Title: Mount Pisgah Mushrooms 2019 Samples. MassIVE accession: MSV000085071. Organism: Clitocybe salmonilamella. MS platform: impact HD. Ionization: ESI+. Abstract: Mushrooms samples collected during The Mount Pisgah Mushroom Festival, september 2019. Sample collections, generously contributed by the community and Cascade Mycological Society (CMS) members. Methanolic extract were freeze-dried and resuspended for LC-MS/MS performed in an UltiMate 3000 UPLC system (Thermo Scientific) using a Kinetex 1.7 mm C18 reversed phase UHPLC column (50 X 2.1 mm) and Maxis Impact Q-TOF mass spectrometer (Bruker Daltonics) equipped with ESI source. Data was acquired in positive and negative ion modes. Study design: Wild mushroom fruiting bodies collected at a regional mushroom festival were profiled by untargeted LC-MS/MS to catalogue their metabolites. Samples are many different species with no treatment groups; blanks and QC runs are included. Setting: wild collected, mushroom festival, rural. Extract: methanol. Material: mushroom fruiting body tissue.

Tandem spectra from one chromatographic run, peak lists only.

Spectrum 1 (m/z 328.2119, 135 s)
m/z (Th) = 70.033 72.047 86.065 110.042 116.042 120.053 121.057 123.016 126.000 127.006 128.081 129.075 136.050 147.021 156.053 157.050 165.032 173.105 182.056 185.075 185.144 186.148 187.123 194.096 213.141 215.121 291.106 307.101
INTENSITY = 0.04 0.07 1.00 0.13 0.79 0.99 0.06 0.07 0.06 0.09 0.06 0.04 0.19 0.06 0.09 0.04 0.07 0.13 0.06 0.10 0.66 0.04 0.10 0.13 0.07 0.07 0.05 0.05

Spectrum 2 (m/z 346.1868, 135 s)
m/z (Th) = 72.046 82.031 84.012 86.065 87.068 88.008 96.050 102.025 104.042 116.044 124.049 127.060 128.043 128.064 130.037 141.078 142.097 144.041 155.055 155.093 156.082 157.110 158.071 159.064 162.053 168.115 169.076 186.102 196.125 197.106 199.159 200.121 201.103 215.085 215.121 221.063
INTENSITY = 0.16 0.07 0.14 1.00 0.06 0.07 0.08 0.15 0.15 0.12 0.06 0.18 0.14 0.06 0.06 0.18 0.06 0.58 0.12 0.06 0.11 0.49 0.09 0.14 0.26 0.06 0.17 0.35 0.06 0.06 0.13 0.07 0.22 0.07 0.26 0.06

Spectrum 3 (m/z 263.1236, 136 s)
m/z (Th) = 103.024 116.044 120.053 174.093 175.100 187.102 188.106 202.127
INTENSITY = 0.05 0.10 0.39 0.06 0.06 1.00 0.13 0.06

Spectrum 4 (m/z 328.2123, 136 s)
m/z (Th) = 72.047 86.065 91.022 101.041 103.025 110.041 116.043 120.053 121.057 123.016 127.007 136.050 156.053 165.031 173.105 185.144 187.122 194.096
INTENSITY = 0.08 0.37 0.05 0.05 0.11 0.10 0.30 1.00 0.12 0.06 0.05 0.11 0.06 0.08 0.21 0.31 0.05 0.06

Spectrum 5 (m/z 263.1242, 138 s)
m/z (Th) = 116.042 120.053 159.068 174.093 175.101 187.102 188.106 202.126
INTENSITY = 0.07 0.31 0.05 0.05 0.04 1.00 0.14 0.07

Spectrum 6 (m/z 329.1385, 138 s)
m/z (Th) = 86.065 103.026 116.042 120.053 121.057 136.050 165.032 173.106 185.145
INTENSITY = 0.13 0.07 0.06 1.00 0.05 0.13 0.08 0.10 0.05

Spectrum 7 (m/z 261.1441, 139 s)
m/z (Th) = 116.043 120.053 159.068 174.093 187.102 188.105 202.126
INTENSITY = 0.05 0.23 0.05 0.06 1.00 0.14 0.07

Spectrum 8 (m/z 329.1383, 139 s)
m/z (Th) = 86.065 103.025 116.043 120.053 121.056 136.050 165.032 173.106 185.145
INTENSITY = 0.11 0.05 0.09 1.00 0.06 0.10 0.05 0.15 0.05

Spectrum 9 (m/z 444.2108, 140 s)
m/z (Th) = 86.063 127.006 291.102 309.114 310.117 311.113 323.130 335.097 341.142 342.146 343.142 353.108 357.135 367.122 368.191 400.218 401.220
INTENSITY = 0.04 0.11 0.14 0.93 0.20 0.08 0.08 0.05 1.00 0.20 0.06 0.05 0.06 0.10 0.16 0.24 0.04

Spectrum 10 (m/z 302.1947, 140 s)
m/z (Th) = 72.047 86.064 91.023 110.041 120.015 132.077 143.093 145.097 158.093 171.089 227.105 231.153
INTENSITY = 0.48 0.21 0.04 0.05 0.07 0.05 1.00 0.04 0.08 0.07 0.04 0.10

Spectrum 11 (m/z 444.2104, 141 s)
m/z (Th) = 124.990 127.006 291.104 309.115 310.117 311.113 323.132 335.097 341.142 342.146 343.141 353.106 357.139 367.122 368.192 400.218 401.221
INTENSITY = 0.05 0.09 0.16 1.00 0.20 0.06 0.08 0.05 0.95 0.20 0.06 0.06 0.04 0.08 0.13 0.26 0.06

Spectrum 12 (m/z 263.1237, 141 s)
m/z (Th) = 70.030 103.024 116.043 120.053 121.056 173.085 187.102 188.107 216.094
INTENSITY = 0.07 0.11 0.21 1.00 0.09 0.04 0.47 0.06 0.05

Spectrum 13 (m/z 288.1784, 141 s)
m/z (Th) = 70.031 72.047 86.064 108.052 110.068 118.059 125.999 127.006 128.080 129.076 130.079 132.076 143.093 156.053 157.075 168.057 170.073 174.095 175.088 185.078 224.149 242.159
INTENSITY = 0.04 0.27 0.86 0.12 0.25 0.15 0.04 0.05 1.00 0.62 0.06 0.06 0.23 0.04 0.07 0.04 0.16 0.05 0.14 0.05 0.04 0.05

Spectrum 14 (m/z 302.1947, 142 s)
m/z (Th) = 72.047 86.064 100.047 143.093 144.095 157.107 171.091 189.102 231.150
INTENSITY = 0.46 0.29 0.04 1.00 0.06 0.07 0.11 0.05 0.07

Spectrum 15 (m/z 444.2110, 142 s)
m/z (Th) = 124.989 127.006 263.108 291.104 309.114 310.118 311.111 323.130 335.095 341.142 342.146 343.139 353.107 357.138 367.123 368.191 400.218 401.223
INTENSITY = 0.07 0.14 0.04 0.14 0.91 0.17 0.05 0.08 0.06 1.00 0.22 0.05 0.08 0.05 0.15 0.10 0.28 0.06

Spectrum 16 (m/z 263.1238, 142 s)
m/z (Th) = 70.032 103.025 116.043 120.053 121.057 187.102
INTENSITY = 0.04 0.11 0.20 1.00 0.07 0.08

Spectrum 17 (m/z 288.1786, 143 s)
m/z (Th) = 72.047 86.064 87.069 95.055 108.051 110.068 118.059 128.081 129.076 132.076 143.093 157.073 170.073 174.090 175.089 185.078 186.084 224.148 242.159
INTENSITY = 0.20 0.45 0.04 0.06 0.05 0.16 0.08 1.00 0.62 0.06 0.10 0.04 0.08 0.05 0.05 0.12 0.04 0.08 0.09

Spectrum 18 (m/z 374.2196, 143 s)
m/z (Th) = 72.047 84.013 86.065 102.025 116.042 127.005 136.048 144.040 162.053 163.054 185.144 186.148 213.140 215.120 237.090 251.105 261.128 262.132 269.116
INTENSITY = 0.09 0.10 0.65 0.09 0.07 0.04 0.06 0.60 1.00 0.07 0.53 0.05 0.09 0.05 0.04 0.09 0.22 0.05 0.14

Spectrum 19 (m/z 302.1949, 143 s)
m/z (Th) = 72.047 86.064 118.059 128.043 132.076 143.093 144.055 144.096 146.036 157.109 159.068 171.089 188.050 231.153
INTENSITY = 0.45 0.54 0.06 0.05 0.12 1.00 0.04 0.11 0.06 0.16 0.06 0.08 0.15 0.07

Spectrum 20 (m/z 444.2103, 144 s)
m/z (Th) = 86.064 124.990 127.006 291.103 309.114 310.119 311.115 323.130 341.142 342.145 343.140 353.107 357.137 367.122 368.191 400.219 401.222
INTENSITY = 0.04 0.05 0.13 0.13 0.77 0.17 0.04 0.09 1.00 0.23 0.05 0.05 0.07 0.12 0.06 0.27 0.06

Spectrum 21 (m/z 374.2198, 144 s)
m/z (Th) = 72.048 84.012 86.064 87.068 102.026 144.041 145.044 162.053 163.056 185.144 186.147 213.141 251.107 261.129 269.116
INTENSITY = 0.12 0.11 0.63 0.06 0.07 0.53 0.06 1.00 0.08 0.58 0.06 0.08 0.05 0.22 0.09

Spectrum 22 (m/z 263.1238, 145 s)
m/z (Th) = 70.032 103.024 116.042 120.053 121.057
INTENSITY = 0.05 0.12 0.25 1.00 0.09

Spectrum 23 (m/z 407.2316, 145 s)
m/z (Th) = 86.064 96.015 120.054 127.012 128.080 130.025 132.075 159.067 164.084 165.088 168.079 176.084 178.101 194.097 196.113 210.094 212.109 230.122 231.124 233.147 245.169 255.157 258.116 276.128 277.177 295.117 323.185 324.189 325.196 353.197 354.201 371.208 372.208 389.220
INTENSITY = 0.18 0.06 0.25 0.04 0.09 0.05 0.05 0.07 0.59 0.08 0.10 0.04 0.04 0.11 0.26 0.16 0.32 0.96 0.17 0.05 0.11 0.04 0.10 0.06 0.06 0.05 1.00 0.18 0.06 0.20 0.06 0.23 0.05 0.10

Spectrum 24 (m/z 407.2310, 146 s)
m/z (Th) = 86.065 96.015 120.054 128.080 130.023 144.040 147.050 164.084 165.088 168.079 170.095 194.097 196.114 200.109 210.093 212.110 213.113 214.126 230.121 231.124 233.148 240.106 245.170 258.118 276.132 277.177 295.118 305.176 323.185 324.189 353.196 354.201 371.208 372.211 389.220
INTENSITY = 0.24 0.06 0.31 0.08 0.05 0.06 0.04 0.55 0.09 0.07 0.04 0.16 0.19 0.05 0.18 0.39 0.05 0.04 0.98 0.18 0.09 0.05 0.10 0.10 0.06 0.07 0.05 0.05 1.00 0.22 0.25 0.05 0.26 0.05 0.08

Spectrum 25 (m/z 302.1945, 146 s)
m/z (Th) = 72.047 84.049 86.064 98.030 110.040 116.044 118.059 130.038 131.057 132.055 132.074 133.056 142.039 143.092 144.056 146.035 157.110 159.068 160.070 170.037 185.106 188.050 189.103 203.118 205.081
INTENSITY = 0.19 0.04 0.89 0.05 0.04 0.05 0.18 0.20 0.05 0.45 0.11 0.04 0.21 0.16 0.33 0.25 0.32 1.00 0.07 0.18 0.07 0.54 0.07 0.06 0.04

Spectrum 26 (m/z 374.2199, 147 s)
m/z (Th) = 72.047 84.012 86.064 87.068 102.025 116.042 127.004 129.077 130.023 132.075 142.098 143.092 144.040 158.094 162.053 163.056 164.083 171.090 185.144 186.147 200.108 213.141 251.105 259.109 259.165 261.130 269.115 323.185
INTENSITY = 0.24 0.16 1.00 0.05 0.15 0.05 0.05 0.05 0.04 0.04 0.09 0.11 0.67 0.07 0.92 0.07 0.07 0.06 0.61 0.05 0.10 0.09 0.11 0.06 0.06 0.17 0.15 0.05

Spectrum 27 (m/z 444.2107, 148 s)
m/z (Th) = 124.990 127.006 291.104 309.114 310.118 311.112 323.132 341.142 342.145 343.141 357.139 368.190 400.218 401.221
INTENSITY = 0.05 0.11 0.10 1.00 0.20 0.05 0.06 0.92 0.18 0.05 0.06 0.15 0.27 0.06

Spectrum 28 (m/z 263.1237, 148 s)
m/z (Th) = 70.031 103.024 116.042 120.053 121.057
INTENSITY = 0.07 0.11 0.20 1.00 0.05

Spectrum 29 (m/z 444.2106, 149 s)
m/z (Th) = 127.005 291.103 309.115 310.117 323.131 341.142 342.145 343.142 357.138 368.192 400.218 401.222
INTENSITY = 0.08 0.08 0.65 0.11 0.06 1.00 0.21 0.06 0.04 0.06 0.26 0.07

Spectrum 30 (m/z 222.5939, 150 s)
m/z (Th) = 81.037 91.023 93.038 95.056 105.040 119.058 124.990 125.998 127.006 128.009 137.072 147.057 151.008 152.987 153.024 163.009 164.017 165.024 170.052 177.025 178.031 179.008 179.040 185.077 186.084 187.090 189.027 190.034 191.042 194.030 195.037 199.032 203.046 204.049 207.039 221.056
INTENSITY = 0.09 0.16 0.08 0.14 0.11 0.22 0.16 0.41 1.00 0.09 0.07 0.06 0.29 0.11 0.14 0.09 0.32 0.29 0.15 0.22 0.08 0.07 0.07 0.30 0.36 0.07 0.13 0.12 0.14 0.06 0.12 0.07 0.15 0.10 0.11 0.11

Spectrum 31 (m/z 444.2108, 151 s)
m/z (Th) = 86.065 124.990 127.006 136.049 143.092 144.041 161.069 162.052 185.144 201.104 213.141 215.121 217.100 228.116 233.095 245.170 263.103 291.102 307.098 309.115 310.119 323.131 341.142 342.146 343.143 357.138 366.176 368.189 400.217 401.224
INTENSITY = 0.20 0.06 0.11 0.04 0.05 0.11 0.05 0.20 0.20 0.07 0.11 0.05 0.06 0.04 0.11 0.05 0.04 0.11 0.10 0.57 0.13 0.09 1.00 0.25 0.05 0.05 0.06 0.05 0.23 0.07

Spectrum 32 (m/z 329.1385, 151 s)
m/z (Th) = 86.065 91.023 119.021 120.053 136.050 137.053 185.144
INTENSITY = 0.10 0.12 0.16 0.09 1.00 0.07 0.05

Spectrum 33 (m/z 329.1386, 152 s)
m/z (Th) = 72.047 86.064 91.023 119.021 120.054 136.050 137.054 169.111 215.120
INTENSITY = 0.05 0.09 0.15 0.19 0.12 1.00 0.07 0.07 0.04

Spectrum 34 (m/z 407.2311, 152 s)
m/z (Th) = 86.065 120.053 128.080 132.076 136.050 138.030 146.092 159.069 164.084 165.087 168.079 186.091 194.097 196.114 197.117 210.094 212.109 213.114 230.121 231.125 233.147 245.169 258.118 277.177 278.150 305.172 323.185 324.189 325.198 335.186 353.196 354.202 371.208 372.210 389.222
INTENSITY = 0.17 0.13 0.08 0.04 0.11 0.05 0.04 0.05 0.44 0.05 0.08 0.06 0.15 0.27 0.05 0.19 0.32 0.06 0.72 0.10 0.05 0.09 0.07 0.11 0.05 0.05 1.00 0.21 0.07 0.04 0.19 0.07 0.24 0.08 0.06

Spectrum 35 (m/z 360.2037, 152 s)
m/z (Th) = 72.047 84.012 86.065 102.025 116.042 118.058 120.053 126.027 127.012 129.038 130.025 132.075 133.077 136.048 142.099 143.095 144.039 146.094 156.077 158.095 170.037 171.052 183.091 185.073 189.066 197.108 198.114 201.103 215.121 216.123 225.106 229.101 230.105 243.117 244.121 247.111
INTENSITY = 0.40 0.18 1.00 0.44 0.12 0.20 0.33 0.11 0.14 0.10 0.09 0.58 0.07 0.07 0.13 0.10 0.12 0.11 0.12 0.14 0.13 0.07 0.78 0.09 0.13 0.73 0.08 0.81 0.52 0.07 0.07 0.63 0.07 0.72 0.10 0.08

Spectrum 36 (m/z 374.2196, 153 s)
m/z (Th) = 72.047 84.013 86.064 116.042 120.054 127.006 129.075 132.074 142.098 143.094 144.040 146.093 153.025 157.108 159.068 159.091 161.085 162.053 162.091 166.064 170.037 173.110 185.143 187.063 200.109 203.121 215.121 251.105 259.115 269.117 270.122 275.148 285.116 328.195 333.130 362.173
INTENSITY = 0.19 0.20 0.88 0.13 0.26 0.34 0.26 0.16 0.40 0.29 0.53 0.30 0.14 0.15 0.28 0.15 0.11 1.00 0.27 0.27 0.28 0.12 0.46 0.10 0.12 0.10 0.13 0.38 0.43 0.71 0.15 0.19 0.10 0.14 0.14 0.10

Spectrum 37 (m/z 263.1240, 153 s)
m/z (Th) = 70.032 79.021 84.046 93.039 95.030 95.055 99.014 103.025 105.041 116.044 120.053 124.012 127.004 129.042 130.024 131.059 136.048 137.048 138.077 141.047 143.095 146.037 148.053 153.015 161.046 163.051 167.048 169.064 174.090 175.062 183.099 185.076 186.071 187.102 200.087 210.071
INTENSITY = 0.13 0.07 0.07 0.09 0.08 0.07 0.09 0.17 0.12 0.11 1.00 0.28 0.18 0.07 0.08 0.08 0.09 0.09 0.08 0.08 0.09 0.11 0.07 0.15 0.09 0.07 0.08 0.08 0.07 0.12 0.07 0.08 0.07 0.15 0.10 0.15

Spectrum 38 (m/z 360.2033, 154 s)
m/z (Th) = 70.031 72.047 84.013 85.006 86.065 87.068 100.047 102.026 103.026 116.044 120.054 121.057 128.081 129.041 129.076 130.026 132.075 136.038 143.093 149.070 156.078 157.112 158.095 171.091 183.093 184.146 197.109 198.111 201.103 202.110 215.125 219.132 225.104 229.100 243.118 251.124
INTENSITY = 0.08 0.41 0.22 0.08 0.45 0.06 0.05 0.28 0.06 0.30 1.00 0.05 0.06 0.05 0.07 0.09 0.46 0.07 0.17 0.07 0.06 0.05 0.07 0.06 0.17 0.08 0.72 0.07 0.61 0.06 0.06 0.20 0.06 0.18 0.67 0.06

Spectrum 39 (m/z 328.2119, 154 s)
m/z (Th) = 70.031 72.046 86.065 104.077 118.058 127.007 136.049 169.111 183.129 185.144 197.108 213.141 215.120 216.124 217.135 231.155
INTENSITY = 0.42 0.22 0.77 0.08 0.04 0.04 0.15 0.28 0.07 0.51 0.05 0.06 1.00 0.12 0.13 0.04

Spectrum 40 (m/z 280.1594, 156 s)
m/z (Th) = 103.024 120.053 121.057
INTENSITY = 0.12 1.00 0.12
